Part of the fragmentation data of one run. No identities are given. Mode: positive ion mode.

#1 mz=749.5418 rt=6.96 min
mass/charge	int
133.0600	9
144.0529	6
243.1205	6
313.2623	15
335.2477	7
359.2469	26
360.2480	9
375.2124	6
399.2007	6
417.2920	8
419.2541	5
421.0649	6
434.2831	7
469.2762	6
687.2012	8
688.2044	6
732.4825	5
745.5334	15
745.9738	17
746.2198	10
746.4045	8
746.5231	127
747.2250	29
747.5275	61
749.5414	999

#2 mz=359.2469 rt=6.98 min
mass/charge	int
79.0235	60
81.0380	39
91.0244	50
95.0567	133
105.0440	88
109.0395	46
117.0410	48
119.0586	50
123.0894	54
131.0598	83
133.0784	115
135.0947	46
143.0661	108
145.0768	75
147.0943	45
199.1313	45
301.2146	57
317.1990	112
318.2021	67
345.2018	143
357.2003	102
359.2468	999

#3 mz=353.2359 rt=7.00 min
mass/charge	int
79.0216	37
81.0389	85
91.0260	199
95.0557	108
103.0272	46
104.0313	37
105.0428	999
106.0436	162
109.0723	42
116.0322	49
121.0737	103
129.0443	41
133.0760	36
135.0544	38
135.0963	43
137.0731	37
141.0472	41
148.0654	51
155.0604	41
157.0429	45
158.0744	58
161.1094	43
169.0456	38
171.0119	41
174.1042	47
188.0875	304
214.1424	50
228.1597	86
230.1264	69
231.1214	46
326.2750	255
327.2848	66
336.2580	165
337.2682	46
345.2013	47
351.2232	43

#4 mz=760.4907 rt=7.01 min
mass/charge	int
89.0299	8
117.0654	8
123.0903	6
133.0627	22
144.0539	7
156.1151	8
166.0713	12
177.0913	18
188.0854	8
369.2028	7
375.2122	10
383.2443	7
387.2136	5
399.2030	223
400.2082	41
401.1993	16
419.2194	7
429.2896	8
434.2070	10
446.2015	9
447.3008	18
448.3039	9
564.5062	7
591.3918	6
591.8892	6
599.3754	8
723.4670	7
757.4799	23
757.5338	14
758.0057	5
758.5308	20
760.4897	999

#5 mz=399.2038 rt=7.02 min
mass/charge	int
95.0055	13
100.0476	30
137.0575	26
145.0781	6
150.0667	17
150.1028	18
152.0442	8
156.1163	94
157.1190	8
169.0515	7
178.1002	7
179.1078	11
194.0973	5
210.0739	26
211.0985	8
243.0573	107
244.0619	23
261.0660	8
300.1301	21
357.1992	8
375.2127	5
399.2040	999

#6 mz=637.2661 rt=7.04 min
mass/charge	int
250.1613	26
491.2407	56
492.2439	24
501.2233	38
535.2309	22
548.2393	29
550.2563	480
551.2604	207
552.2658	69
553.2700	20
563.2282	31
565.2795	23
607.2560	30
634.4632	39
635.4167	999
637.2667	200

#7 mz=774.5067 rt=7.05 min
mass/charge	int
85.0721	9
89.0295	9
99.0898	6
133.0618	14
141.1406	7
199.1862	9
257.2350	5
399.2025	22
708.4556	5
771.4957	9
772.0211	14
772.5283	10
774.5073	999

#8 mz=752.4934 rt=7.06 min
mass/charge	int
85.0714	8
117.0652	5
133.0615	14
199.1853	8
375.2152	6
395.2188	7
670.4272	6
749.5364	14
749.9943	6
750.3565	5
750.5225	14
752.4930	999

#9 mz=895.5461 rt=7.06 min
mass/charge	int
105.0423	5
175.1302	7
225.1111	6
313.1586	5
385.2649	6
386.1965	7
387.2074	6
399.1987	12
463.2391	8
469.2637	10
485.2770	7
522.2520	7
534.2681	12
535.2617	13
536.2704	7
549.2429	8
550.2557	9
552.3187	12
592.2560	6
621.3876	7
696.4164	33
697.4113	13
698.4246	8
708.4734	7
729.3734	6
730.9839	6
752.9697	5
796.5081	8
823.5287	25
824.5275	6
862.5615	10
891.5983	14
892.5932	19
893.5087	11
893.5994	27
895.5458	999

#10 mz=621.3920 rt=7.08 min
mass/charge	int
125.9666	22
267.9261	23
269.9222	38
287.9361	33
289.9322	53
290.9183	29
291.9259	31
311.9373	24
329.9478	32
331.9441	94
333.9417	31
351.9494	47
353.9470	39
373.9540	27
393.9642	168
395.9623	30
413.9698	102
415.9667	104
455.9829	158
457.9807	48
471.2825	106
472.2871	36
475.9896	170
477.9855	292
478.9872	25
529.3256	46
535.3533	44
540.0044	785
541.0081	87
558.0147	250
559.0162	33
563.3487	944
564.3521	414
565.3570	82
589.2445	33
621.3912	999

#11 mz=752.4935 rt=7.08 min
mass/charge	int
85.0719	9
133.0619	12
141.1406	5
177.0900	7
199.1876	13
670.4283	7
749.4995	11
750.0086	7
750.3569	13
750.5280	13
752.4923	999

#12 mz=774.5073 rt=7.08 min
mass/charge	int
85.0709	8
89.0307	6
117.0655	6
133.0617	9
177.0939	5
199.1878	6
257.2346	7
399.2035	6
771.4520	6
771.5233	6
772.0245	8
772.5237	10
774.5060	999

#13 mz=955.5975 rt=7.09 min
mass/charge	int
120.0549	62
150.0687	304
187.1034	86
215.1008	273
216.1033	48
243.0974	540
244.1012	115
290.2749	37
295.1538	67
308.1155	70
308.2852	130
392.1547	60
401.3086	283
402.3108	66
419.3227	89
420.1859	999
421.1884	299
422.1888	40
449.3464	50
477.3448	56
584.4418	139
585.4453	41
643.4235	39
654.4278	41
661.4319	70
662.4344	45
695.4745	68
696.4799	44
838.5189	109
839.5161	78
909.5884	38
919.5734	43
937.5853	847
938.5886	551
939.5903	171
940.5922	39

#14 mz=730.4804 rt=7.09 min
mass/charge	int
85.0699	7
89.0300	9
117.0648	5
133.0620	25
141.1431	5
177.0914	11
199.1852	7
257.2327	10
342.2910	6
375.2182	18
704.7775	5
727.4718	12
728.0034	6
728.4919	15
730.4792	999

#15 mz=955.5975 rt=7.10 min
mass/charge	int
120.0549	72
150.0687	349
187.1049	92
215.1004	252
216.1044	62
243.0976	524
244.1009	79
295.1528	77
308.1179	63
308.2826	129
309.2864	33
392.1540	69
401.3083	264
402.3130	86
419.3218	108
420.1853	999
421.1877	296
422.1902	48
449.3488	71
477.3470	46
532.3878	43
560.3835	35
584.4391	127
585.4447	57
643.4241	43
654.4273	48
661.4359	65
662.4352	57
695.4741	82
696.4802	40
838.5141	83
839.5194	63
937.5850	787
938.5873	529
939.5923	160
940.5997	37

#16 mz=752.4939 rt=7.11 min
mass/charge	int
89.0315	8
133.0620	16
168.0789	6
177.0935	6
199.1885	15
277.2036	34
278.2015	12
313.1816	18
315.1797	7
349.1590	14
350.1634	6
351.1604	7
749.3759	5
749.4932	23
750.0067	10
750.4066	7
750.4680	11
750.5248	19
752.4920	999

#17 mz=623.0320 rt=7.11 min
mass/charge	int
289.9298	41
331.9437	91
351.9503	58
353.9462	39
393.9627	173
413.9702	108
415.9660	93
455.9822	162
457.9792	49
475.9892	155
477.9850	298
540.0037	813
541.0051	78
558.0150	251
563.3467	71
621.3939	103
623.0316	999

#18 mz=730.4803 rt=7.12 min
mass/charge	int
85.0718	13
133.0666	9
140.0849	6
155.0838	5
213.1440	5
243.1914	5
309.1828	6
341.1986	8
375.2101	11
383.1139	6
395.1459	6
401.2277	6
419.2731	6
428.2951	7
437.2642	6
517.1490	5
595.3693	5
618.3987	7
624.2562	12
669.4125	7
675.7569	8
691.4199	6
705.4445	5
710.4504	8
727.3344	5
727.4495	18
727.9549	8
728.0051	10
728.3246	7
728.4886	23
730.4795	999

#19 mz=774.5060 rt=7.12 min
mass/charge	int
85.0705	18
89.0318	15
133.0694	13
140.0821	11
277.1994	21
278.2080	16
295.2140	15
315.1801	11
325.2130	12
331.1918	16
335.2084	39
371.1928	30
399.1987	13
407.1673	22
629.4347	42
659.4344	11
665.4141	49
666.4407	12
667.4244	18
701.3999	51
702.3882	31
703.3843	25
708.4639	11
737.3721	58
738.3736	12
739.3688	58
740.3696	12
741.3828	20
754.4758	10
771.3413	13
771.5066	49
772.0348	12
772.4484	13
772.5184	16
772.5861	11
774.5044	999

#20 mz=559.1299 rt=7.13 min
mass/charge	int
223.0476	25
224.0484	9
225.0415	17
226.0313	6
267.9846	5
268.9809	8
281.0405	7
283.0331	9
284.9957	12
285.9963	10
286.9943	16
299.0534	15
300.0511	11
301.0461	28
355.0618	9
356.0621	14
357.0585	35
358.0580	10
373.0902	6
557.3694	6
559.1293	999

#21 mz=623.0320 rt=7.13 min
mass/charge	int
269.9233	40
289.9315	51
331.9444	90
351.9516	79
353.9439	41
393.9627	176
413.9696	111
415.9661	147
455.9820	153
457.9784	46
475.9900	217
477.9853	312
540.0041	842
541.0065	104
558.0156	283
563.3480	40
621.3932	102
623.0312	999

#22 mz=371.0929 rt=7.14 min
mass/charge	int
73.0152	190
74.0161	22
91.0280	84
149.0229	103
167.0347	74
169.0143	53
225.0276	52
250.9538	52
265.0061	44
266.9856	535
267.9876	115
268.9660	227
269.9645	75
270.9609	31
281.0391	160
282.0376	34
283.0190	107
284.0202	35
284.9969	999
285.9979	187
286.9961	134
299.0494	417
300.0499	78
301.0472	46
303.0082	80
304.0096	22
355.0609	87
356.0598	27

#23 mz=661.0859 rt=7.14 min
mass/charge	int
133.0616	15
141.1389	15
144.0560	23
177.0963	18
185.1129	17
277.2019	40
315.1838	13
335.2099	20
341.2009	13
343.2149	17
357.2003	16
358.1980	13
359.2085	13
373.2296	18
375.2217	14
616.7203	15
617.3930	16
629.2410	28
658.4053	39
658.4651	23
658.7324	13
659.0729	15
659.4304	62
661.0845	999

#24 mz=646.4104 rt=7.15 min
mass/charge	int
89.0316	20
105.0392	15
133.0629	24
143.0656	15
151.0871	11
166.0674	17
177.0894	16
179.1217	14
277.1998	28
278.2066	11
520.5046	12
550.2522	12
559.1303	47
560.1234	25
561.1322	15
565.3477	11
612.4124	14
643.3859	22
644.4026	21
644.4800	11
646.4094	999

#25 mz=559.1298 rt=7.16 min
mass/charge	int
223.0471	24
224.0475	13
225.0426	19
226.0283	8
227.0244	12
268.9840	5
283.0356	7
284.9977	10
285.9977	7
286.9955	14
288.0405	7
299.0511	15
300.0513	10
301.0476	20
355.0610	10
356.0624	13
357.0592	37
358.0600	14
559.1295	999

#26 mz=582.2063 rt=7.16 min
mass/charge	int
73.0151	73
136.9768	79
145.0786	75
147.0415	109
149.0227	256
167.0352	252
221.0666	111
223.0463	571
224.0476	169
225.0282	225
226.0259	83
239.0803	84
266.9831	113
281.0395	405
282.0378	149
284.9969	289
286.0007	70
288.0426	87
299.0505	999
300.0497	444
301.0476	204
327.9607	71
344.9661	195
345.9724	64
355.0605	865
356.0599	319
357.0586	188
359.0181	163
360.0211	74
361.0204	64
371.0956	203
372.0954	97
415.0298	223
416.0320	69
541.1204	125
542.1232	110

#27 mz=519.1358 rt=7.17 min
mass/charge	int
73.0152	50
91.0286	27
147.0429	149
148.0438	30
149.0223	352
150.0225	41
167.0342	296
168.0349	36
207.0148	29
221.0679	53
223.0475	49
225.0272	114
226.0268	22
239.0797	99
240.0802	27
265.0065	33
266.9867	26
281.0382	419
282.0391	105
283.0252	76
284.9991	23
299.0500	999
300.0505	288
301.0474	148
302.0469	22
326.9560	117
327.9559	30
341.0069	41
344.9670	239
345.9669	73
346.9647	46
359.0205	92
360.0216	36
415.0300	93
416.0303	43
417.0272	26

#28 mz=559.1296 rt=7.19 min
mass/charge	int
223.0475	21
224.0488	12
225.0414	18
226.0274	7
227.0246	14
268.9832	8
281.0380	6
283.0359	9
284.9971	11
285.9974	7
286.9952	16
288.0381	8
299.0499	14
300.0510	10
301.0488	18
355.0610	13
356.0612	11
357.0585	37
358.0605	12
559.1293	999

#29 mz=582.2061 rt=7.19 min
mass/charge	int
73.0165	74
109.0728	91
121.0765	113
131.0612	80
147.0428	129
149.0221	185
159.0987	98
167.0344	162
171.0953	86
197.1160	80
223.0485	489
224.0490	132
225.0272	207
239.0805	144
251.1671	130
277.1812	76
281.0364	195
282.0414	93
283.0355	142
284.9980	290
286.9953	98
299.0505	999
300.0500	257
301.0467	255
305.1573	115
326.9556	115
344.9691	150
355.0597	799
356.0614	264
357.0580	248
359.0220	212
371.0921	236
372.0893	152
415.0313	130
468.2124	96
541.1176	173

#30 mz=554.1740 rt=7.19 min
mass/charge	int
73.0151	88
91.0283	32
149.0229	46
167.0343	31
207.0150	118
208.0149	32
223.0472	923
224.0477	196
225.0264	581
226.0281	105
227.0217	56
266.9855	200
267.9850	52
268.9796	37
281.0389	286
282.0388	72
283.0334	46
284.9973	550
285.9975	139
286.9959	86
288.0401	21
297.0710	54
299.0506	754
300.0510	208
301.0477	97
302.0491	22
303.0099	50
341.0116	26
355.0606	999
356.0612	358
357.0590	211
358.0598	39
359.0188	67
371.0929	143
372.0926	53
373.0804	60

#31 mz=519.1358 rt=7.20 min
mass/charge	int
73.0149	77
91.0278	23
147.0423	128
149.0218	338
150.0219	23
151.0198	26
167.0342	318
168.0360	45
207.0152	34
221.0677	51
223.0468	38
225.0251	112
226.0281	26
239.0807	78
265.0062	43
281.0385	357
282.0391	148
283.0244	111
284.0194	38
284.9977	30
299.0499	999
300.0494	286
301.0485	141
326.9545	74
327.9609	27
341.0071	44
342.0068	31
342.9933	31
344.9656	238
345.9692	60
346.9636	54
359.0194	113
360.0231	37
415.0283	97
416.0299	32
417.0268	33

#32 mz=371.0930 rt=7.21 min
mass/charge	int
73.0154	242
74.0196	23
91.0293	58
92.0298	21
149.0224	90
151.0044	25
167.0348	99
169.0141	84
225.0269	46
250.9535	67
265.0092	36
266.9862	478
267.9853	98
268.9663	291
269.9644	60
270.9603	21
278.9621	30
281.0398	123
282.0392	37
283.0186	135
284.0172	38
284.9974	999
285.9962	213
286.9938	129
299.0492	386
300.0523	101
301.0465	50
303.0109	103
355.0586	77
356.0641	24
368.4113	21

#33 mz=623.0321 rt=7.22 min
mass/charge	int
289.9322	37
331.9433	89
351.9516	52
393.9638	144
413.9698	94
415.9671	83
455.9815	118
457.9772	46
475.9895	169
477.9849	291
540.0042	775
541.0056	82
558.0142	240
621.3940	39
623.0319	999

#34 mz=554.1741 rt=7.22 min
mass/charge	int
73.0156	82
149.0214	24
167.0365	53
206.0889	25
207.0165	134
208.0161	40
223.0464	826
224.0476	229
225.0272	504
226.0321	51
227.0064	47
266.9839	263
267.9848	57
268.9700	24
281.0388	196
282.0390	50
283.0351	37
284.9976	510
285.9980	139
286.9967	85
297.0715	46
299.0506	648
300.0502	224
301.0490	69
303.0101	78
355.0609	999
356.0606	383
357.0604	252
358.0587	24
359.0210	72
360.0169	50
371.0926	170
372.0947	83
373.0742	94
551.2545	32
552.2608	25

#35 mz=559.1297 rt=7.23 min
mass/charge	int
223.0471	21
224.0502	9
225.0267	12
227.0255	10
266.9864	6
283.0370	7
284.9957	5
286.0002	11
286.9956	14
287.9973	5
299.0499	9
300.0521	12
301.0495	17
302.0526	5
355.0602	7
356.0591	10
357.0615	23
358.0584	12
556.4843	7
559.1298	999

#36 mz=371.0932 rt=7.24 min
mass/charge	int
73.0155	181
91.0284	54
147.0435	22
149.0217	120
151.0016	24
167.0350	66
169.0122	44
225.0269	88
250.9536	38
265.0063	52
266.9850	530
267.9851	104
268.9674	259
269.9655	69
270.9623	43
281.0387	158
282.0398	26
283.0189	105
284.0266	30
284.9968	999
285.9977	200
286.9961	196
299.0501	298
300.0510	77
301.0507	43
303.0089	79
304.0063	20
355.0623	67

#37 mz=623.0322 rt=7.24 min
mass/charge	int
287.9350	36
289.9309	53
290.9172	35
329.9489	44
331.9424	85
351.9505	59
353.9474	40
393.9619	168
413.9700	104
415.9653	80
455.9822	147
457.9788	48
475.9902	162
477.9853	291
540.0033	782
541.0065	84
558.0156	244
623.0316	999

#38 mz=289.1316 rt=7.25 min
mass/charge	int
124.0617	64
144.0581	51
160.0540	66
184.8728	80
187.1255	51
200.0747	70
206.0713	58
207.0747	94
208.0811	68
208.2340	52
209.0868	51
214.0791	60
215.0872	139
216.0941	61
219.0772	54
222.0989	999
223.1057	905
225.0281	120
227.0225	53
228.0883	88
229.1087	341
231.1060	81
233.0909	133
234.0982	110
235.0881	63
236.0956	92
238.1150	111
241.1069	275
242.0176	55
242.9838	92
243.1063	579
252.1141	583
259.1174	308
260.1182	75
281.0164	152
282.0143	123

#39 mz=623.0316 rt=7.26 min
mass/charge	int
289.9308	65
290.9171	46
291.9251	37
331.9443	107
351.9509	74
373.9568	46
393.9642	234
395.9589	46
413.9704	124
415.9666	115
455.9832	160
457.9788	45
475.9883	164
477.9852	337
478.9869	45
540.0038	904
541.0070	95
558.0153	277
623.0314	999

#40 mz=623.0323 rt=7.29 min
mass/charge	int
269.9240	37
289.9309	42
331.9438	79
351.9510	61
373.9540	36
393.9629	153
395.9592	37
413.9692	123
415.9661	109
455.9819	145
457.9769	57
475.9896	177
477.9854	294
540.0035	811
541.0081	97
558.0166	254
623.0314	999

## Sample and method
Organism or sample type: Cyanobacteria
Mass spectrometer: maXis
Preparation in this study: Extracts and SPE fractions; UltiMate 3000 UPLC, Kinetex 1.7 um C18 column (50x2.1 mm), maXis Impact HD Q-TOF with ESI, Bruker.
Sample: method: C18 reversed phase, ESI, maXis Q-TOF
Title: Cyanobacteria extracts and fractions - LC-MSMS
